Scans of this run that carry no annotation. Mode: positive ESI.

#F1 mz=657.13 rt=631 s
strong (>30%): 467.98 507.02 607.61 627.17 647.94
medium (5-30%): 380.03 395.88 411.67 465.01 472.43 608.75 629.58 639.79 654.09 657.19

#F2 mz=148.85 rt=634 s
strong (>30%): 116.52 134.45
medium (5-30%): 84.76 102.42 104.78 120.63 129.82 130.82 132.57 133.58 138.49 148.89
weak (<5%): 75.75

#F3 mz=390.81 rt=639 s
strong (>30%): 148.93 166.69 278.67
medium (5-30%): 260.33 278.03
weak (<5%): 112.53 120.92 163.03 166.04 180.54 258.45

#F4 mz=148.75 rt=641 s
strong (>30%): 116.51 134.46 148.82
medium (5-30%): 85.79 88.71 90.34 104.91 120.83 130.68 131.81 133.75
weak (<5%): 123.47 129.73 137.92

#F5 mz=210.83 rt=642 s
strong (>30%): 148.88 166.78 182.67
medium (5-30%): 150.77 175.24 192.52 210.87
weak (<5%): 80.78 95.11 113.39 120.38 122.93 134.59 149.53 152.68 163.69 164.85 168.75 178.89 196.41 200.53

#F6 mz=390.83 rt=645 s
strong (>30%): 148.91 166.68 278.62
medium (5-30%): 260.42
weak (<5%): 112.63 120.59 148.22 162.84 166.04 259.60 301.67

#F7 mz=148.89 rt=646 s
strong (>30%): 116.60 134.41 148.85
medium (5-30%): 93.12 102.62 104.74 107.10 115.85 129.59 130.73 133.57

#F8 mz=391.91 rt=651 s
strong (>30%): 148.91 166.65 278.62
medium (5-30%): 260.34
weak (<5%): 112.63 149.89 162.84 167.68 180.63 257.12 258.80 259.55 261.56 277.46 360.80

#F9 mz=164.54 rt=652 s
strong (>30%): 131.59 133.30 149.54 150.52
medium (5-30%): 94.93 101.65 102.77 104.72 119.55 122.94 134.62 137.02 145.89 146.82 147.98 148.85 164.69
weak (<5%): 120.79

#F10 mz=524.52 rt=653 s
strong (>30%): 243.93 323.43 449.22 505.92 506.84
medium (5-30%): 186.61 357.02 396.58 408.95 435.22 437.79 455.17 480.06 488.05 491.05 493.14
weak (<5%): 436.78 483.38

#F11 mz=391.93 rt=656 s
strong (>30%): 148.91 166.69 278.63
medium (5-30%): 260.27
weak (<5%): 112.61 150.06 162.86 180.24 259.05 261.56 279.69 333.06

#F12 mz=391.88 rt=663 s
strong (>30%): 148.91 166.64 278.67
medium (5-30%): 259.78 260.52
weak (<5%): 112.39 149.84 163.12 180.78 258.70 277.90 279.77

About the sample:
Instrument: LCQ Advantage
Treatment: taurolithocholic acid (TLCA)
Run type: medium control
Data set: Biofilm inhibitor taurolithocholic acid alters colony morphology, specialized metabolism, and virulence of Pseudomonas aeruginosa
